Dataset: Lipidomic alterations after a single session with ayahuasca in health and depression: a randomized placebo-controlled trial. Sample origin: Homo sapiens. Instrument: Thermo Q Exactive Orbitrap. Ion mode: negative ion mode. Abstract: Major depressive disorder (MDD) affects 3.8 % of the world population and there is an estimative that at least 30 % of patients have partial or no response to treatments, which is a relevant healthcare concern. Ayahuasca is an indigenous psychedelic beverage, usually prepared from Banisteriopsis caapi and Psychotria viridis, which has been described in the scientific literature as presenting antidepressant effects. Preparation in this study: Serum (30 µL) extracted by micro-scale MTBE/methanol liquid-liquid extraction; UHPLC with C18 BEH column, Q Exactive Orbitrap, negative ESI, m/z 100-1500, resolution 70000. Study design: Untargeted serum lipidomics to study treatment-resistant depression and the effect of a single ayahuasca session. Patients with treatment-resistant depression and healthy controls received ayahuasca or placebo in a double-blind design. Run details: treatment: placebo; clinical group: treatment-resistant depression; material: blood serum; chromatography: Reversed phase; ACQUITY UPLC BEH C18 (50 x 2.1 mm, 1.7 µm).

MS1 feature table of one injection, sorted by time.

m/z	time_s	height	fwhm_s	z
140.9718	463	1.3e5	42	-
230.0280	463	7.1e4	15	-
225.1494	463	6.6e4	7	-
424.8563	463	6.2e4	22	-
136.8631	463	6.1e4	4	-
316.9249	463	7.0e4	19	-
241.1809	464	9.1e4	74	-
303.1449	464	8.1e4	8	-
113.0245	464	6.2e4	10	-
290.9059	464	5.9e4	12	-
336.8939	465	7.6e4	20	-
275.1503	465	7.1e4	16	-
375.2936	465	6.1e4	3	-
512.8386	466	8.9e4	21	-
172.1061	466	7.6e4	82	-
371.1705	466	7.3e4	15	-
202.0294	467	1.3e5	7	-
572.8048	467	7.2e4	29	-
285.1347	467	5.7e4	5	-
118.0411	468	1.0e5	23	-
227.0924	468	7.8e4	13	-
625.2372	468	6.4e4	9	-
127.9965	468	6.0e4	13	-
255.1239	469	9.0e4	95	-
184.0979	469	6.7e4	6	-
236.9530	469	1.0e5	10	-
431.2285	469	8.3e4	14	-
391.3158	469	7.3e4	10	-
556.8571	469	6.8e4	13	-
221.9993	469	6.7e4	7	-
175.0975	470	7.0e4	22	-
245.1031	470	6.3e4	21	-
389.1819	470	6.3e4	21	-
280.2364	470	6.3e4	25	-
149.0607	471	9.2e4	42	-
352.9488	471	9.1e4	36	-
359.2079	471	5.9e4	5	-
331.1762	472	7.4e4	24	-
194.9399	472	6.3e4	6	-
396.8766	472	6.2e4	9	-
213.1135	472	5.6e4	34	-
465.5811	472	9.5e4	12	-
116.0798	472	8.9e4	22	-
442.8664	472	8.8e4	7	-
494.8279	472	8.4e4	10	-
154.9440	472	6.1e4	5	-
378.0591	472	5.9e4	10	-
145.0870	473	6.3e4	10	-
408.8694	474	7.9e4	12	-
125.9000	474	7.8e4	12	-
251.1482	474	7.8e4	62	-
231.0873	474	6.6e4	9	-
548.2581	475	2.4e5	55	-
403.1969	475	8.7e4	22	-
358.9454	475	6.1e4	4	-
141.0113	475	2.3e5	7	-
375.8943	475	1.3e5	39	-
465.5685	475	1.1e5	5	-
234.9287	475	7.1e4	72	-
252.9787	476	1.7e5	45	-
157.0506	476	1.1e5	17	-
389.1819	477	1.0e5	10	-
544.2309	477	7.7e4	6	-
624.2361	478	1.7e5	33	-
141.0532	478	1.2e5	33	-
246.9942	478	1.2e5	37	-
343.1761	478	1.0e5	10	-
125.0432	478	9.9e4	7	-
129.0193	478	9.5e4	31	-
183.0048	478	8.7e4	10	-
178.1239	478	7.5e4	8	-
157.9941	478	7.3e4	4	-
184.0979	478	7.2e4	5	-
453.2974	478	1.6e5	3	-
295.9204	478	9.5e4	7	-
298.1565	478	9.0e4	25	-
345.1556	478	8.1e4	14	-
255.9606	478	8.1e4	96	-
345.1918	478	6.8e4	9	-
817.5784	479	1.0e5	4	-
131.0615	479	9.1e4	33	-
437.0256	479	8.6e4	4	-
224.9929	479	8.2e4	6	-
233.9785	479	8.1e4	8	-
285.2075	479	8.1e4	10	-
301.1656	479	7.8e4	19	-
393.1710	479	7.3e4	5	-
471.2625	479	7.0e4	10	-
407.1868	479	6.9e4	16	-
475.2538	479	6.5e4	10	-
641.2616	479	6.4e4	8	-
408.2864	479	6.0e4	7	-
397.3319	480	8.9e4	7	-
216.9889	480	8.0e4	5	-
127.0764	480	8.0e4	19	-
341.2697	480	7.8e4	10	-
253.1444	480	7.6e4	30	-
213.0152	480	7.4e4	4	-
484.2639	480	7.0e4	4	-
356.9761	480	6.1e4	7	-
317.1969	481	8.9e4	7	-
261.1348	481	6.2e4	3	-
280.2363	481	1.3e5	17	-
111.0200	481	8.4e4	48	-
762.5852	482	3.1e5	32	-
465.0330	482	1.3e5	13	-
569.2230	482	1.2e5	21	-
245.1030	482	6.4e4	4	-
298.2469	483	8.6e4	27	-
843.5941	484	2.7e5	40	1
300.2627	484	1.3e5	37	-
371.1707	484	1.2e5	12	-
429.2120	484	1.1e5	8	-
182.9886	484	1.0e5	34	-
165.0408	484	8.3e4	64	-
229.1443	484	8.2e4	5	-
567.2245	484	2.2e5	34	-
227.1290	484	1.2e5	38	-
549.2593	484	1.1e5	19	-
259.1188	484	9.8e4	31	-
139.0230	484	9.6e4	35	-
381.0339	484	8.2e4	6	-
511.3295	485	1.3e5	15	-
169.0170	485	1.1e5	16	-
275.0264	485	1.0e5	59	-
225.1496	485	1.0e5	13	-
352.9489	485	9.7e4	10	-
294.1793	485	7.4e4	11	-
387.2030	486	1.4e5	9	-
474.8532	486	1.3e5	41	-
407.1867	486	1.2e5	4	-
225.1133	486	1.2e5	19	-
229.0448	486	1.1e5	26	-
550.8392	486	8.6e4	4	-
184.0978	486	6.4e4	4	-
659.5503	487	3.1e5	17	-
816.5761	487	2.2e5	4	-
369.3012	487	2.0e5	19	-
465.0469	487	2.0e5	5	-
466.3374	487	1.5e5	5	-
434.9325	487	1.2e5	11	-
597.2556	487	1.1e5	20	-
568.2256	487	1.0e5	13	-
487.2094	487	1.0e5	5	-
149.0608	487	9.6e4	13	-
495.4422	487	9.1e4	4	-
415.1980	487	8.9e4	6	-
391.2887	487	6.5e4	13	-
221.0667	487	2.6e5	11	-
327.2540	487	1.4e5	35	-
405.2130	487	8.5e4	7	-
216.9936	488	2.0e5	4	-
213.1134	488	7.6e4	5	-
312.2988	489	1.1e5	4	-
358.9461	489	8.9e4	7	-
465.0416	489	2.9e5	4	-
687.5722	489	1.8e5	21	-
126.9050	489	1.7e5	33	-
271.1191	489	1.3e5	30	-
122.0329	489	1.2e5	10	-
224.0232	489	1.1e5	15	-
197.9631	489	1.0e5	16	-
255.9489	489	8.4e4	11	-
409.3316	489	7.4e4	5	-
211.1339	490	1.7e5	10	-
248.0800	490	1.4e5	31	-
789.6131	490	1.3e5	20	-
217.1081	490	1.3e5	18	-
203.9907	490	1.0e5	9	-
183.0047	490	7.7e4	7	-
298.1567	491	1.2e5	7	-
216.0044	491	1.2e5	24	-
445.2662	492	2.1e5	3	-
141.0625	492	1.4e5	17	-
382.0120	492	1.1e5	7	-
629.3024	492	1.1e5	6	-
446.2605	492	1.0e5	10	-
403.3244	492	7.1e4	8	-
597.2179	493	3.3e5	14	-
331.1397	493	1.4e5	26	-
437.0255	493	1.2e5	18	-
155.1077	493	1.2e5	4	-
274.9622	493	1.1e5	10	-
333.1553	493	1.1e5	18	-
224.9930	493	9.5e4	5	-
301.1656	493	9.5e4	10	-
178.1236	493	9.4e4	3	-
213.1134	493	8.7e4	4	-
245.1031	493	8.4e4	11	-
253.1443	494	1.3e5	8	-
112.9825	494	1.1e5	6	-
588.3070	494	8.9e4	4	-
663.5281	494	8.9e4	6	-
621.2992	494	7.8e4	7	-
231.0874	494	6.7e4	6	-
183.0330	495	1.3e5	24	-
793.5688	495	1.3e5	8	-
408.2861	495	1.2e5	5	-
255.1237	495	1.1e5	7	-
215.1289	495	1.1e5	15	-
186.1135	495	1.0e5	7	-
173.0455	495	9.2e4	4	-
153.0920	495	9.1e4	8	-
449.0988	495	1.4e5	16	-
294.1792	495	1.1e5	5	-
229.1081	495	9.3e4	4	-
465.5831	496	2.4e5	6	-
351.2207	496	1.9e5	34	-
397.3317	496	1.3e5	18	-
146.9690	496	1.3e5	10	-
287.0448	496	1.1e5	12	-
357.1922	496	9.7e4	27	-
509.3510	497	1.9e5	10	-
157.0506	497	1.8e5	15	-
438.2781	497	1.7e5	37	-
301.1296	497	1.3e5	11	-
283.1918	497	1.2e5	6	-
275.0263	497	9.4e4	10	-
379.0544	497	7.4e4	4	-
407.2652	498	2.6e5	18	-
522.2388	498	1.9e5	21	-
299.1499	498	1.4e5	35	-
242.2207	498	2.7e5	43	-
209.0044	498	1.3e5	21	-
371.2084	498	1.2e5	14	-
535.4719	498	9.4e4	7	-
251.1482	498	7.9e4	7	-
466.2819	499	2.9e5	17	-
563.2748	499	2.5e5	34	-
141.0123	499	2.2e5	27	-
273.1345	499	2.2e5	22	-
660.5534	499	1.8e5	36	-
446.2610	499	1.5e5	8	-
203.9907	499	1.4e5	21	-
187.1341	499	1.4e5	21	-
241.1809	499	1.0e5	7	-
341.1958	499	9.9e4	6	-
487.2094	499	9.2e4	4	-
315.1811	499	9.1e4	10	-
116.0799	499	8.4e4	8	-
188.0354	500	1.4e5	7	-
465.2446	500	1.2e5	5	-
192.1395	500	9.9e4	6	-
495.3176	500	9.3e4	4	-
466.4336	500	1.6e5	24	-
113.0609	500	1.5e5	10	-
466.0421	500	1.4e5	20	-
201.0769	500	1.2e5	29	-
276.9430	500	1.2e5	16	-
301.1656	500	9.6e4	4	-
141.0535	500	8.0e4	12	-
228.0453	501	2.4e5	5	-
217.0136	501	2.3e5	21	-
257.2397	501	1.7e5	23	-
285.2073	501	1.6e5	17	-
361.1867	501	1.4e5	11	-
287.9116	501	1.1e5	7	-
516.9348	501	1.1e5	4	-
378.0587	501	1.0e5	8	-
621.2621	502	1.7e5	18	-
327.1805	502	1.6e5	35	-
125.0431	502	1.5e5	8	-
139.0230	502	1.4e5	14	-
356.9649	502	9.7e4	8	-
215.1652	502	8.4e4	4	-
194.9887	503	1.6e5	9	-
293.8914	503	1.4e5	11	-
403.2331	503	1.0e5	12	-
690.3376	503	1.8e5	10	-
257.1032	503	1.7e5	20	-
168.0196	503	1.6e5	20	-
176.9808	503	9.7e4	6	-
141.0112	504	3.5e5	36	-
418.9137	504	1.9e5	16	-
229.1444	504	1.4e5	7	-
116.0799	504	8.8e4	5	-
341.2702	504	8.8e4	4	-
387.2031	505	1.6e5	17	-
377.0035	505	1.4e5	19	-
173.0455	505	1.3e5	4	-
216.9931	506	3.3e5	12	-
391.3157	506	2.9e5	40	-
267.2331	506	2.1e5	21	-
401.2187	506	1.8e5	40	-
537.4876	506	1.6e5	30	-
415.2333	506	1.6e5	26	-
259.1188	506	1.3e5	15	-
629.3004	506	1.2e5	4	-
423.2598	506	1.1e5	18	-
794.5697	506	1.0e5	4	-
141.0225	506	3.2e5	34	-
417.3407	506	2.8e5	35	-
503.2136	506	1.7e5	5	-
509.3339	506	1.6e5	16	-
271.2282	506	1.6e5	63	-
506.2435	506	1.6e5	5	-
449.0992	506	1.5e5	9	-
373.1866	506	1.5e5	38	-
853.5343	506	1.3e5	5	-
640.2656	506	1.3e5	12	-
116.4532	506	1.0e5	50	-
445.2660	507	2.3e5	11	-
479.2248	507	1.6e5	7	-
140.9733	507	1.3e5	11	-
466.0480	507	1.3e5	7	-
112.9825	507	1.3e5	9	-
418.3242	507	8.6e4	6	-
423.3841	508	2.5e5	34	-
411.3484	508	1.8e5	35	-
173.0819	508	1.5e5	50	-
173.1182	508	1.3e5	5	-
331.1762	508	1.1e5	9	-
437.0255	509	1.5e5	12	-
351.2206	509	1.4e5	18	-
255.9488	509	1.3e5	7	-
122.0329	509	1.3e5	12	-
145.0870	509	9.7e4	9	-
390.9145	509	1.6e5	19	-
441.0190	509	1.6e5	5	-
549.2944	509	1.6e5	8	-
663.5279	509	1.5e5	10	-
241.1809	509	1.2e5	10	-
517.3019	509	1.0e5	15	-
544.2312	510	3.0e5	21	-
687.5722	510	1.9e5	20	-
203.9826	510	1.6e5	15	-
228.0456	510	1.6e5	11	-
565.2674	510	1.5e5	23	-
256.9459	510	1.5e5	22	-
460.3307	511	1.9e5	29	-
689.3634	511	1.7e5	18	-
365.0318	511	1.6e5	17	-
447.3345	511	1.4e5	14	-
329.1606	511	1.6e5	37	-
593.5151	511	1.5e5	4	-
319.0339	511	1.4e5	4	-
156.0049	511	1.4e5	15	-
125.0432	511	1.1e5	4	-
515.2814	512	2.8e5	5	-
379.2520	512	2.4e5	14	-
463.2931	512	1.9e5	37	-
816.5762	512	1.8e5	12	-
271.1918	512	1.7e5	5	-
625.2866	512	1.7e5	42	-
567.2242	512	1.4e5	11	-
407.1868	512	1.4e5	5	-
159.1026	512	1.3e5	20	-
396.9836	512	1.3e5	11	-
647.5110	513	1.7e5	5	-
203.0296	513	1.7e5	17	-
134.8651	513	1.7e5	19	-
178.0954	513	1.6e5	9	-
301.0776	513	1.3e5	36	-
357.1916	513	1.2e5	9	-
149.0606	513	1.2e5	10	-
216.9915	514	3.4e5	7	-
840.5766	514	2.0e5	20	-
465.2436	514	1.8e5	7	-
387.2031	514	1.3e5	5	-
225.1133	514	1.2e5	4	-
171.0201	514	1.1e5	22	-
413.2207	514	9.8e4	9	-
300.0809	514	1.8e5	7	-
282.2522	514	1.7e5	10	-
375.2030	514	1.4e5	10	-
465.5672	515	3.1e5	7	-
270.2522	515	1.9e5	18	-
241.1446	515	1.8e5	35	-
476.9854	515	1.2e5	15	-
337.2361	516	3.2e5	53	-
621.2078	516	2.3e5	53	-
358.9457	516	1.8e5	26	-
463.3283	516	1.6e5	16	-
116.0800	516	1.3e5	7	-
217.0138	517	3.0e5	8	-
318.9951	517	1.8e5	35	-
300.2626	517	1.6e5	8	-
173.1182	517	1.5e5	7	-
375.1664	517	1.5e5	11	-
418.9138	517	1.5e5	11	-
176.9810	517	1.4e5	7	-
359.2077	517	1.2e5	7	-
429.2120	517	1.2e5	6	-
331.1761	517	1.2e5	4	-
466.2651	517	1.8e5	14	-
224.0233	517	1.8e5	42	-
676.2921	517	1.6e5	7	-
847.6260	517	1.3e5	10	-
389.1821	517	1.3e5	4	-
542.3003	518	3.5e5	33	1
196.9942	518	2.0e5	5	-
529.2694	518	1.6e5	8	-
224.9929	518	1.4e5	23	-
461.2404	518	1.3e5	8	-
637.3049	518	1.2e5	4	-
127.0764	518	1.1e5	6	-
629.3027	518	1.1e5	6	-
100.9336	518	9.3e4	8	-
775.6130	519	2.4e5	11	-
141.0123	519	2.1e5	9	-
